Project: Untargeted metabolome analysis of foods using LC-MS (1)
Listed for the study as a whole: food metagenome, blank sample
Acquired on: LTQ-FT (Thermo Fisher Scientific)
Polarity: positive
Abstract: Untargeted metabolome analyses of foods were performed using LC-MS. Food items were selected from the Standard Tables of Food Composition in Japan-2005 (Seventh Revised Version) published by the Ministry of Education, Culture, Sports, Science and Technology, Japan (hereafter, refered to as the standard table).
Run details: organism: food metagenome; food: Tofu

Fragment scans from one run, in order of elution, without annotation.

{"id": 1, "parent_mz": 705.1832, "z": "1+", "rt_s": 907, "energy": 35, "Mz": [543.174], "ab": [1000]}

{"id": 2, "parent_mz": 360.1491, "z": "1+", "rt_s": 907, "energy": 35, "Mz": [162.991,180.061,198.040,258.952,278.989,288.784,306.795,316.096,324.724,342.074,342.884], "ab": [30,30,38,36,38,136,96,38,1000,49,728]}

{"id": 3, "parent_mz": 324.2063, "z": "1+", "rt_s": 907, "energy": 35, "Mz": [212.130,268.202], "ab": [35,1000]}

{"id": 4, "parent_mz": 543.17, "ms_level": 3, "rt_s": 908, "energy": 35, "Mz": [263.014,381.224,498.873,524.993], "ab": [250,353,1000,417]}

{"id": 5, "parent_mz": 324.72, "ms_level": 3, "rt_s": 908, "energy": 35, "Mz": [119.796,158.399,271.013,288.842], "ab": [422,626,286,1000]}

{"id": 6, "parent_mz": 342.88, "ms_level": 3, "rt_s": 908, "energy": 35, "Mz": [324.972], "ab": [1000]}

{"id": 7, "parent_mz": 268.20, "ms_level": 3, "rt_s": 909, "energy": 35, "Mz": [212.058,252.174], "ab": [1000,78]}

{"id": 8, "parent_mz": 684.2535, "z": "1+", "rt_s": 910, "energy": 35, "Mz": [325.093,342.014,342.673,434.920,486.734,503.784,504.734,640.240], "ab": [146,39,49,74,117,32,1000,68]}

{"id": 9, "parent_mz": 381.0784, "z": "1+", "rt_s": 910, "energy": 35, "Mz": [201.061,219.132,231.028,246.228,255.288,263.978,319.064,325.166,337.039,339.984,362.734,363.414,371.418], "ab": [1000,908,99,36,44,39,28,153,120,71,635,77,106]}

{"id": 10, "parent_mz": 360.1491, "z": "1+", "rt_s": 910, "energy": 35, "Mz": [179.915,197.975,258.716,288.823,306.822,314.015,316.006,324.783,341.973,342.822], "ab": [26,30,32,147,110,20,30,1000,47,642]}

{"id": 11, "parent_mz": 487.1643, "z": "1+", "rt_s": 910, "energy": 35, "Mz": [162.970,270.979,275.993,324.894,355.131,389.050,396.906,415.492,442.996], "ab": [137,22,29,1000,52,42,41,22,24]}

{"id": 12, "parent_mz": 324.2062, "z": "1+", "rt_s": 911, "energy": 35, "Mz": [212.076,268.170], "ab": [32,1000]}

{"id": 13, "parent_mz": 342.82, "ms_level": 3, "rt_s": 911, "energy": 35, "Mz": [133.493,149.156,236.907], "ab": [384,1000,696]}

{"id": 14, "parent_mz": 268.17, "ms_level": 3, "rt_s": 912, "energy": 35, "Mz": [184.170,212.052,252.119], "ab": [21,1000,59]}

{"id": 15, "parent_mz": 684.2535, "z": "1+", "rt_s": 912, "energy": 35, "Mz": [323.971,324.833,342.710,486.805,504.224,504.862,587.516,596.085], "ab": [61,332,454,578,666,1000,90,242]}

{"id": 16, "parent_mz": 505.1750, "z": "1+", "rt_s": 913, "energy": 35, "Mz": [228.964,259.073,281.098,308.919,324.325,325.124,401.202,419.256,461.481,487.122], "ab": [144,360,128,131,386,534,869,121,222,1000]}

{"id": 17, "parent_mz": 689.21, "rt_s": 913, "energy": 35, "Mz": [527.305], "ab": [1000]}

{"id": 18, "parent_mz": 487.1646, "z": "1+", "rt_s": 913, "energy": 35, "Mz": [144.911,162.959,204.224,271.079,325.086,354.434,355.315,362.932,365.283,384.995,399.251,467.031], "ab": [37,421,40,79,1000,25,60,40,30,22,38,46]}

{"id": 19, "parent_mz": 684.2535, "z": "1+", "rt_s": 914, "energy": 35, "Mz": [247.232,297.181,488.055,497.562,505.855,511.260,523.218,556.462,566.640,579.388,586.883,589.416,615.412,640.825], "ab": [135,185,1000,157,767,264,214,217,184,222,166,137,225,286]}

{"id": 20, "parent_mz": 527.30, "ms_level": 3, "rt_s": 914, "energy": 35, "Mz": [305.113,347.149,365.266,407.341,437.262,467.296,509.275], "ab": [76,113,1000,82,317,788,225]}

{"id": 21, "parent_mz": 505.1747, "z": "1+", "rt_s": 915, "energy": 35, "Mz": [162.988,218.956,289.305,324.954,342.765,375.824,383.117,393.149,399.735,401.220,407.182,427.146,433.156,487.021], "ab": [130,78,42,418,85,81,86,49,50,53,46,60,53,1000]}

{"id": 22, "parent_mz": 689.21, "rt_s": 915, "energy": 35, "Mz": [527.272], "ab": [1000]}

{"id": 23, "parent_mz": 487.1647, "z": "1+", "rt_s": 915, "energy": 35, "Mz": [162.860,216.256,325.025,389.077,433.523,451.259,469.187], "ab": [412,49,1000,32,72,81,185]}

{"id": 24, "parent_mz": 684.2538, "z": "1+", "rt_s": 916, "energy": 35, "Mz": [376.412,504.871,667.219], "ab": [170,1000,195]}

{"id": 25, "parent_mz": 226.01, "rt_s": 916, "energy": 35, "Mz": [99.945,122.875,138.052,144.057,146.904,156.177,181.992,193.009,194.994,198.016,207.202,207.929,209.068,211.135], "ab": [120,112,263,106,534,264,800,164,372,878,370,1000,264,112]}

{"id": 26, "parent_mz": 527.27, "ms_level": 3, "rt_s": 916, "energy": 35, "Mz": [305.224,347.267,365.239,407.302,437.328,467.307,509.376], "ab": [82,121,1000,152,336,870,173]}

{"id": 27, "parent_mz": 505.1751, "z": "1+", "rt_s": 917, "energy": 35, "Mz": [162.880,229.005,313.081,324.770,330.232,342.906,371.301,415.088,426.916,432.869,451.140,463.809,487.034], "ab": [300,134,108,951,48,340,143,153,67,155,233,205,1000]}

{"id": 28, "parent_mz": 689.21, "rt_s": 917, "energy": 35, "Mz": [527.321], "ab": [1000]}

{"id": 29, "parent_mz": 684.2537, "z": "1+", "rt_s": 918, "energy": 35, "Mz": [209.041,325.968,470.866,487.932,506.076,617.944], "ab": [139,405,253,1000,681,634]}

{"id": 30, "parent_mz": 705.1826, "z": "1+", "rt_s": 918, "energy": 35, "Mz": [543.224,544.259], "ab": [1000,257]}

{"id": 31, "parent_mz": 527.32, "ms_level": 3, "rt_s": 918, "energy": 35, "Mz": [203.028,347.377,365.328,437.308,449.088,467.283,509.376], "ab": [127,84,904,282,128,1000,122]}

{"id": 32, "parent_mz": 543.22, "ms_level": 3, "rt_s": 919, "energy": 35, "Mz": [140.347,154.822], "ab": [1000,702]}

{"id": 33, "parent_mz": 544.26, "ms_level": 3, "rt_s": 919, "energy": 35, "Mz": [429.765], "ab": [1000]}

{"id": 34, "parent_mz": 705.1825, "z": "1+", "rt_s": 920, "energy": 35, "Mz": [543.159,544.163], "ab": [1000,391]}

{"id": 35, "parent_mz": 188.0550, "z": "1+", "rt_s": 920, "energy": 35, "Mz": [169.976], "ab": [1000]}

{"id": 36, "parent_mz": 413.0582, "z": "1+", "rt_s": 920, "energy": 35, "Mz": [225.929,257.256,280.947,301.229,306.784,325.236,353.351,366.980,372.011,373.015,392.019,394.707,395.353,404.826], "ab": [547,105,129,681,150,702,107,1000,105,184,357,418,718,171]}

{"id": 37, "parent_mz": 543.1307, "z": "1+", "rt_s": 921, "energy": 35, "Mz": [381.195,397.077,409.054,446.455,462.090,497.031,524.891], "ab": [1000,24,27,41,39,35,59]}

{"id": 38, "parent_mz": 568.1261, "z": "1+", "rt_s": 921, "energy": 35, "Mz": [352.234], "ab": [1000]}

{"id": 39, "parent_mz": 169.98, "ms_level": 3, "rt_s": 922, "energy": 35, "Mz": [141.937], "ab": [1000]}

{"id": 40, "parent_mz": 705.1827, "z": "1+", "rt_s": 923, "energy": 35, "Mz": [543.211,544.307], "ab": [1000,283]}

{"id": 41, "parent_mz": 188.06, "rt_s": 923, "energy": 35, "Mz": [169.950], "ab": [1000]}

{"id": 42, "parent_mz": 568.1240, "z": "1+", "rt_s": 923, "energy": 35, "Mz": [249.306,343.942,381.080,436.442,445.402,464.500,522.067,524.204,530.314,549.165], "ab": [190,152,210,480,404,1000,443,855,582,128]}

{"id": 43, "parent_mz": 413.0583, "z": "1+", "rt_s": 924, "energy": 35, "Mz": [226.064,247.103,276.842,320.931,322.661,325.199,356.162,366.168,367.079,369.268,372.315,377.136,395.007,408.185], "ab": [92,60,150,81,103,225,56,138,556,221,79,61,1000,61]}

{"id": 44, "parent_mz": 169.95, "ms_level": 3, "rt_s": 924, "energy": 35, "Mz": [141.958], "ab": [1000]}

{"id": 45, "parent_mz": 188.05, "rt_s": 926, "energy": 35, "Mz": [169.966], "ab": [1000]}

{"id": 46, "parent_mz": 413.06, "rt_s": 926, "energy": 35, "Mz": [145.067,226.059,232.004,276.864,283.130,301.227,307.070,324.976,353.090,366.995,369.138,371.786,376.877,394.934], "ab": [348,441,213,182,279,244,351,515,180,1000,165,192,536,854]}

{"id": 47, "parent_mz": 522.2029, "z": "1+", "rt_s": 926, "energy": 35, "Mz": [306.764,324.951,340.046,342.726,358.998,417.223,441.378,450.739,457.105,477.062,486.993,502.175,503.863,504.803], "ab": [62,142,61,1000,40,31,95,36,84,35,62,39,100,250]}

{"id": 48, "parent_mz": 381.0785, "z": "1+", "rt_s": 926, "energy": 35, "Mz": [199.857,200.873,201.918,219.015,220.039,247.745,294.201,296.167,301.071,335.953,337.923,341.133,364.179,372.854], "ab": [229,467,459,348,954,297,277,253,282,346,336,697,1000,228]}

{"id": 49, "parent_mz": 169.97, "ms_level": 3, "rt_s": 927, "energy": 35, "Mz": [141.957], "ab": [1000]}

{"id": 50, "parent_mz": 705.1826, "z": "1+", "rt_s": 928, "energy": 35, "Mz": [543.275], "ab": [1000]}

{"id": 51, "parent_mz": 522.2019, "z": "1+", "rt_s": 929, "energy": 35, "Mz": [289.289,306.039,325.118,334.140,342.169,342.897,393.133,405.160,420.721,431.330,461.406,479.349,480.976,502.874], "ab": [144,42,491,94,379,1000,193,74,146,171,210,172,176,54]}

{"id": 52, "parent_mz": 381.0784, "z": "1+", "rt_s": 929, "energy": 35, "Mz": [200.949,216.014,219.040,253.256,294.134,301.374,346.363,351.934,364.228], "ab": [806,665,1000,905,847,371,288,933,820]}

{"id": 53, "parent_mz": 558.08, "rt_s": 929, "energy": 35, "Mz": [275.070,312.153,320.158,335.894,342.103,366.303,377.258,378.264,395.056,396.223,439.067,499.044,539.160,540.168], "ab": [98,87,98,89,76,91,302,158,343,292,1000,301,172,107]}

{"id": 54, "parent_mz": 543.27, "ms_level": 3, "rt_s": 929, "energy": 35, "Mz": [227.086,380.923,437.370], "ab": [1000,855,452]}

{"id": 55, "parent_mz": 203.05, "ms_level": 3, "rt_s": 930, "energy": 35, "Mz": [180.241], "ab": [1000]}

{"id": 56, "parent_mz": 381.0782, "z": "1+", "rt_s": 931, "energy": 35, "Mz": [193.215,194.063,201.096,218.999,266.303,291.176,318.927,323.043,337.097,339.761,345.321,363.176,371.437], "ab": [56,56,406,1000,45,294,51,56,352,367,540,223,108]}

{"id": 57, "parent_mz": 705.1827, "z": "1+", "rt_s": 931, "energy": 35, "Mz": [525.243,543.245], "ab": [20,1000]}

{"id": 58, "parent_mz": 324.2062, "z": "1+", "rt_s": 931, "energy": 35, "Mz": [212.081,268.169], "ab": [29,1000]}

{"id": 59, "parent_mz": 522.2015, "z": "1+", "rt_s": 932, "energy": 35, "Mz": [180.103,325.144,343.273,409.998,424.045,483.250,486.189,503.149,504.380,505.112], "ab": [61,349,89,46,81,46,126,184,1000,63]}

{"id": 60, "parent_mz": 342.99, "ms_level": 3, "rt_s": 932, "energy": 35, "Mz": [163.380,325.202], "ab": [1000,554]}

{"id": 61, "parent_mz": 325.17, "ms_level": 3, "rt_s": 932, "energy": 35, "Mz": [126.775,145.293,162.818,258.433,271.145,289.183], "ab": [161,191,379,450,1000,597]}

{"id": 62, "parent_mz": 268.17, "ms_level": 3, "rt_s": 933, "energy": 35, "Mz": [212.050,252.243], "ab": [1000,68]}

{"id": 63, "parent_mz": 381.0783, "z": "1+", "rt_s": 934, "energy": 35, "Mz": [219.117,244.280,248.062,264.033,292.723,362.967], "ab": [964,212,234,113,135,1000]}

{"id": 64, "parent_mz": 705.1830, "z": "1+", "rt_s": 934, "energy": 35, "Mz": [543.196], "ab": [1000]}

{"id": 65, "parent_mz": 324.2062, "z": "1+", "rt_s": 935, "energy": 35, "Mz": [268.165], "ab": [1000]}

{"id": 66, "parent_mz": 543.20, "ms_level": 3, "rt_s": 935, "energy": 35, "Mz": [381.130], "ab": [1000]}

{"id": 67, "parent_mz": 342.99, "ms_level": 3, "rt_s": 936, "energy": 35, "Mz": [148.568], "ab": [1000]}

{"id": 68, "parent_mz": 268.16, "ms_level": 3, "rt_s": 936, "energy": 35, "Mz": [212.158,252.182], "ab": [1000,64]}

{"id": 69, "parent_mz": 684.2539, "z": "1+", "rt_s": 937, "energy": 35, "Mz": [246.930,324.720,325.324,341.182,343.038,429.171,486.864,504.682,551.322,586.090,592.410,609.155,647.572,666.522], "ab": [53,125,71,28,63,30,1000,869,35,182,149,81,59,37]}

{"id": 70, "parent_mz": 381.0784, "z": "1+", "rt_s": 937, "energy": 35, "Mz": [147.177,193.142,200.922,217.114,218.198,219.052,260.758,323.068,335.885,336.989,345.200,363.039,365.357], "ab": [143,62,1000,113,186,294,90,70,115,80,84,449,56]}

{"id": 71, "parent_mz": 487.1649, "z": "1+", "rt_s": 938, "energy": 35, "Mz": [162.907,270.907,307.081,324.822,353.030,396.888,457.938,469.175], "ab": [498,63,69,1000,34,97,51,136]}

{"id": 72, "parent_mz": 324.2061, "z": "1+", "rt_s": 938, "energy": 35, "Mz": [212.064,268.156], "ab": [22,1000]}

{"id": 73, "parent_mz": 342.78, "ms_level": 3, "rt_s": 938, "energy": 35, "Mz": [301.176], "ab": [1000]}

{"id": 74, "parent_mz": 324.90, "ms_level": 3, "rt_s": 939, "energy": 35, "Mz": [162.969,234.977,288.970,306.819], "ab": [300,711,1000,827]}

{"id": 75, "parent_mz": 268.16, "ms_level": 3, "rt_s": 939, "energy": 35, "Mz": [212.133,252.206], "ab": [1000,75]}

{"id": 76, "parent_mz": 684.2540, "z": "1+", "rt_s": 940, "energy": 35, "Mz": [324.733,341.219,342.827,428.967,474.370,484.112,486.173,486.944,488.065,492.270,550.088,580.357,611.128,632.018], "ab": [244,145,164,81,48,205,82,1000,91,71,227,102,120,274]}

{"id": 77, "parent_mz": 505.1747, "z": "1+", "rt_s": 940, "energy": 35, "Mz": [162.947,288.262,306.770,325.114,342.349,343.082,376.373,486.779,496.494], "ab": [238,139,545,1000,288,713,223,979,422]}

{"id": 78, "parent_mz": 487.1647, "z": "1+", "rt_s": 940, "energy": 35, "Mz": [156.874,160.798,162.873,278.976,289.199,306.351,324.873,389.246,395.385,396.210,398.452,405.383,415.310], "ab": [26,108,230,155,29,84,1000,40,24,49,42,43,29]}

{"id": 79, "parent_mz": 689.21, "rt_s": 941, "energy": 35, "Mz": [527.247], "ab": [1000]}

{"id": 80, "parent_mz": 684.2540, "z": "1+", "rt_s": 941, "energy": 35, "Mz": [324.278,325.769,343.251,461.677,487.763,500.276,505.400,506.270,514.308,523.257,648.972,667.014,674.816], "ab": [91,175,63,149,360,119,1000,136,512,148,385,326,205]}

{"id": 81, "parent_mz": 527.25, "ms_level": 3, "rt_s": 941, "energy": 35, "Mz": [305.084,347.163,362.557,365.145,407.261,437.352,467.282,497.128,509.397], "ab": [46,77,30,970,257,390,1000,43,148]}

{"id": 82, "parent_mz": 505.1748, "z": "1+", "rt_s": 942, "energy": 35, "Mz": [306.823,324.836,342.146,342.792,370.902,376.447,383.958,389.162,400.235,409.005,450.766,467.041,485.281,486.986], "ab": [121,1000,72,287,90,115,76,218,67,146,86,202,76,677]}

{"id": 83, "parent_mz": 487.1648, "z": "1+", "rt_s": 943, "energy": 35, "Mz": [144.922,163.011,217.122,306.866,321.731,324.935,372.350,389.046,405.683,426.108,444.187,445.885,469.039], "ab": [44,282,31,70,28,1000,27,70,77,23,21,58,52]}

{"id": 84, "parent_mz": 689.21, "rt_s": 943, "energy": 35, "Mz": [325.402,527.322,528.226,655.101], "ab": [21,1000,97,20]}

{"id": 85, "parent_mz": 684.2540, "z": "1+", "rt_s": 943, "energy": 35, "Mz": [272.016,304.697,342.998,486.773,487.446,488.109,504.212,504.945,505.882,532.833,558.899,625.161,649.019,668.534], "ab": [496,391,773,1000,177,487,583,705,412,636,175,434,213,487]}

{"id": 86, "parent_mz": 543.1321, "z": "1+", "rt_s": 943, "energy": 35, "Mz": [320.871,381.097,408.902,483.089,498.791,499.424], "ab": [43,1000,76,49,38,28]}

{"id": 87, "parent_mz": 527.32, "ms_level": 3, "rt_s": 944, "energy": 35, "Mz": [275.147,305.008,347.168,365.212,407.162,437.195,467.238,509.427], "ab": [25,95,220,1000,174,363,994,116]}

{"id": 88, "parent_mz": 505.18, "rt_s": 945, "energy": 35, "Mz": [325.041,342.750,445.303,468.662,486.858], "ab": [1000,614,183,159,867]}

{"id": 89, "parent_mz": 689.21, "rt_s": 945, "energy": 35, "Mz": [527.239], "ab": [1000]}

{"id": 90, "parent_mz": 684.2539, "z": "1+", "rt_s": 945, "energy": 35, "Mz": [289.200,322.039], "ab": [1000,576]}

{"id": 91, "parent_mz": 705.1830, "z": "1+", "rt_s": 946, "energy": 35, "Mz": [403.686,543.268,544.116,592.462], "ab": [37,1000,304,75]}
